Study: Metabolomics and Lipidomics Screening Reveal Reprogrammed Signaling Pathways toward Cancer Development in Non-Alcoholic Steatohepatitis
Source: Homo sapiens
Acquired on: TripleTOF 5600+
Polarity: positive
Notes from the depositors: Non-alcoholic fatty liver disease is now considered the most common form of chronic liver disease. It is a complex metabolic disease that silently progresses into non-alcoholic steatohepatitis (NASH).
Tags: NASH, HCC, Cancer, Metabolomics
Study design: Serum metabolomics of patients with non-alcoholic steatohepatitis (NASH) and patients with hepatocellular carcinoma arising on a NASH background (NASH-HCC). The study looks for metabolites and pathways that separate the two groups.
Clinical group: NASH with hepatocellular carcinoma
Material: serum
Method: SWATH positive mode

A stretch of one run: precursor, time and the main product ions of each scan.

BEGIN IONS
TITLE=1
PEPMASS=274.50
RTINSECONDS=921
149.022 100
256.299 32
150.024 14
250.252 11
262.253 9
257.303 9
205.085 8
121.026 4
255.201 4
57.069 4
67.052 4
95.084 4
81.068 4
135.114 4
270.278 3
201.042 3
119.049 3
199.115 3
END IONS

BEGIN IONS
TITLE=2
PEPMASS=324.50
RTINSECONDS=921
279.231 100
312.327 48
314.341 40
98.984 37
277.213 27
280.235 26
295.222 23
174.992 23
297.239 20
251.000 19
307.243 18
317.111 16
112.895 16
278.218 16
293.213 15
313.331 14
289.184 13
275.201 13
END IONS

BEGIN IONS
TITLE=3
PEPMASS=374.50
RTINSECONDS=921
353.207 100
268.264 80
351.192 74
354.215 45
358.297 40
149.023 29
371.319 21
105.070 20
119.049 20
367.191 17
269.267 17
352.194 15
355.071 13
369.257 13
267.124 13
369.194 11
365.163 11
370.297 10
END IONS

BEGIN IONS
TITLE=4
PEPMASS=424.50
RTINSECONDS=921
409.162 100
267.123 58
409.286 42
410.167 42
119.050 40
411.280 33
387.184 27
405.298 24
415.233 24
402.148 24
112.896 18
309.164 17
422.276 17
405.185 16
419.227 15
415.327 15
388.190 14
337.254 14
END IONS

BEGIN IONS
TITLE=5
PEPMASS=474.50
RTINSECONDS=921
429.297 100
184.073 71
468.307 56
299.138 46
445.120 43
341.018 42
469.307 38
429.089 37
287.138 35
465.316 30
430.296 24
444.155 21
446.121 20
471.277 18
147.064 18
207.033 18
455.202 16
221.082 16
END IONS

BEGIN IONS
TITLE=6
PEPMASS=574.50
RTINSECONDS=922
569.193 100
563.340 57
570.195 52
555.294 51
556.416 48
567.157 47
566.240 42
553.286 42
280.261 42
571.322 38
566.386 36
557.274 34
565.257 33
570.335 32
568.169 31
464.280 31
563.203 28
572.226 26
END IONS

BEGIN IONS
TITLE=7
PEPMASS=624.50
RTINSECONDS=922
610.185 100
611.188 79
355.070 73
612.182 54
280.265 53
613.322 48
601.329 46
615.322 44
298.272 40
621.216 31
603.330 31
622.216 30
607.348 29
131.070 28
221.087 25
617.462 23
617.341 22
604.336 21
END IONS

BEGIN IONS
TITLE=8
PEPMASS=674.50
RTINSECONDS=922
651.373 100
280.264 68
298.274 65
652.364 41
653.377 23
660.345 20
299.278 19
281.268 18
654.371 17
659.359 15
429.088 14
657.322 13
656.389 13
665.424 12
671.264 12
669.256 12
663.409 11
670.336 11
END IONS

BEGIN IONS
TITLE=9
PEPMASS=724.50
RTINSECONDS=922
705.404 100
716.358 81
701.366 80
409.164 76
703.412 73
717.324 72
298.272 67
713.388 65
719.360 61
425.133 61
707.384 60
710.363 59
702.340 59
715.374 58
708.428 56
709.374 55
280.263 52
722.366 51
END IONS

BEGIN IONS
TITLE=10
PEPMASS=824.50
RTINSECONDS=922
813.477 100
425.138 87
803.307 71
816.587 65
819.399 60
806.554 53
804.455 53
805.356 53
120.081 48
817.401 47
822.477 45
815.524 45
788.436 44
802.393 43
470.573 42
812.543 41
810.468 41
802.536 41
END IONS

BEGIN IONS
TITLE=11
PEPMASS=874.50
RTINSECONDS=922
854.493 100
863.529 68
855.388 65
866.390 57
852.436 57
579.544 55
853.463 55
860.592 53
858.523 53
851.873 53
874.498 52
854.329 51
704.390 50
120.081 50
569.211 48
862.466 47
129.102 46
298.276 46
END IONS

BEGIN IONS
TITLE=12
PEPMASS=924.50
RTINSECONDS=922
910.503 100
921.294 72
902.539 72
416.215 71
922.499 71
921.496 63
913.475 61
915.473 55
702.348 55
248.121 53
912.495 52
920.561 50
917.847 48
906.402 48
903.985 47
919.543 46
120.078 46
922.831 45
END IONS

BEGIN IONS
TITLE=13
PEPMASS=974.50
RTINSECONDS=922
416.211 100
702.345 67
951.570 59
120.078 47
972.142 45
556.266 38
971.999 37
585.168 37
961.082 36
966.119 36
136.074 35
972.825 35
966.569 32
955.465 32
970.627 31
962.537 30
958.353 30
248.127 29
END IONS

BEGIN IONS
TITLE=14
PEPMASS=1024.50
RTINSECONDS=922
416.209 100
702.342 57
120.078 50
1018.549 43
1006.850 43
1013.563 35
1017.504 34
1009.528 32
1006.509 32
703.337 30
1015.301 29
815.418 28
248.125 28
417.220 27
1018.123 27
1007.322 27
1010.471 27
288.155 25
END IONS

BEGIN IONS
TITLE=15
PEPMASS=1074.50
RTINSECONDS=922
416.211 100
702.343 89
1057.991 60
1051.502 55
1055.615 51
1055.408 39
703.343 38
1067.498 36
1072.560 35
1068.238 35
684.337 34
1060.969 32
1069.856 32
1054.550 32
1056.932 31
1052.591 30
1071.532 29
545.277 29
END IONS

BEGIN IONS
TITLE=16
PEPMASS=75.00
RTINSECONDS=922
59.049 100
69.044 16
53.002 12
61.032 10
60.082 6
72.041 5
53.037 4
72.081 4
70.065 4
56.049 3
60.049 3
58.066 2
65.036 2
END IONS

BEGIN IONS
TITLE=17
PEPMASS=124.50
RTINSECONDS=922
118.087 100
58.065 85
59.050 41
65.038 37
73.066 23
91.055 20
59.070 18
72.081 16
108.083 14
93.061 12
77.038 11
92.053 10
114.092 9
122.099 9
121.025 8
109.070 8
119.088 8
55.055 8
END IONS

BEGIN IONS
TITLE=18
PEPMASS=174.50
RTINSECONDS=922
158.154 100
149.024 71
135.045 42
163.040 36
135.098 27
73.064 26
91.054 24
105.071 22
162.106 21
133.067 19
158.096 19
151.100 18
170.097 18
55.055 17
59.047 17
134.084 17
114.959 17
150.027 17
END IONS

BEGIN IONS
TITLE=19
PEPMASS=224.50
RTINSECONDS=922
214.253 100
205.160 81
149.023 74
165.055 32
159.064 26
93.069 26
220.181 22
129.070 21
201.147 20
203.140 20
222.113 20
147.117 20
206.162 19
91.053 18
95.085 18
133.100 17
121.065 17
219.174 17
END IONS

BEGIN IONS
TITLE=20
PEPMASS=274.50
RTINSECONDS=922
149.022 100
256.299 26
150.024 11
262.252 10
250.249 7
205.085 6
257.305 6
57.069 4
119.047 4
95.083 4
81.069 4
261.218 4
121.028 4
135.115 4
201.043 3
121.099 3
133.099 3
56.048 3
END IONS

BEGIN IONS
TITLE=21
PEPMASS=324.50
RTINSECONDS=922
279.233 100
277.213 50
314.343 45
312.323 45
280.234 33
98.984 28
307.250 25
297.242 24
293.213 23
174.994 18
112.896 13
185.123 12
295.225 12
251.001 12
81.071 11
298.250 11
133.098 10
317.119 10
END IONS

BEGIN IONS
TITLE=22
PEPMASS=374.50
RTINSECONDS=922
353.211 100
268.265 75
351.196 68
358.296 51
354.219 35
352.200 30
367.190 24
149.024 24
355.214 21
369.255 16
269.269 15
371.326 14
105.070 14
119.049 13
370.288 13
359.299 11
355.069 11
371.233 10
END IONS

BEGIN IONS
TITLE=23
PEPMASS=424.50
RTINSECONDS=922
409.167 100
409.286 49
414.219 34
267.126 31
119.049 28
415.317 26
411.285 20
410.162 17
406.295 17
411.173 15
401.138 15
112.894 15
387.189 13
402.144 13
422.276 13
404.288 13
417.310 13
145.101 13
END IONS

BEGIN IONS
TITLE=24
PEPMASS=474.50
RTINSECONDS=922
429.298 100
468.315 43
184.072 39
299.138 35
341.016 34
430.302 31
445.118 28
469.304 21
429.088 21
465.315 19
287.138 18
447.313 14
464.281 14
471.283 13
147.064 12
447.117 11
431.309 11
342.019 11
END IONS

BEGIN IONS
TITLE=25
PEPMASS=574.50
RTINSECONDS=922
569.197 100
464.283 74
557.313 69
559.327 66
556.426 58
566.381 58
566.226 55
555.262 50
280.259 49
553.268 48
554.281 47
567.173 47
571.308 42
564.362 41
465.290 37
572.228 37
551.287 36
551.348 35
END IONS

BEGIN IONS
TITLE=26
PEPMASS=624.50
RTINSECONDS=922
610.190 100
355.072 73
280.264 69
611.189 56
298.276 50
621.219 49
613.325 49
615.317 44
612.186 40
356.072 34
619.383 32
131.070 31
601.310 25
602.351 25
613.419 25
221.082 25
619.196 24
577.220 23
END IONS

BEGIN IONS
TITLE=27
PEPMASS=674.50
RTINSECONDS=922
651.364 100
280.261 72
298.274 64
652.376 45
653.363 27
299.279 21
659.354 20
659.281 16
281.267 16
661.370 14
663.369 14
665.282 12
654.370 12
653.205 10
657.355 10
429.088 9
355.076 8
337.238 8
END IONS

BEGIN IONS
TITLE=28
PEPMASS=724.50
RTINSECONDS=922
409.152 100
710.382 97
425.129 95
707.392 90
719.394 84
337.232 83
298.273 82
708.411 69
702.435 60
717.358 58
701.249 56
715.351 51
703.577 51
410.165 47
280.261 47
184.073 47
709.310 46
704.407 45
END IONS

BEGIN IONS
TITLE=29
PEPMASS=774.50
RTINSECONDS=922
761.389 100
769.243 54
758.215 52
760.470 52
765.349 51
409.159 50
760.224 46
763.406 45
757.382 43
767.312 36
772.546 35
759.213 35
280.264 33
770.357 32
753.420 31
425.137 30
757.455 30
768.497 30
END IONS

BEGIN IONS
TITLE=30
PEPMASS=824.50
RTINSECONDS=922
425.140 100
547.225 63
426.147 52
806.569 50
551.505 50
806.440 46
810.533 43
805.436 42
818.464 41
819.297 41
812.529 39
817.448 38
813.284 38
822.725 35
565.492 35
821.452 35
529.207 33
816.592 32
END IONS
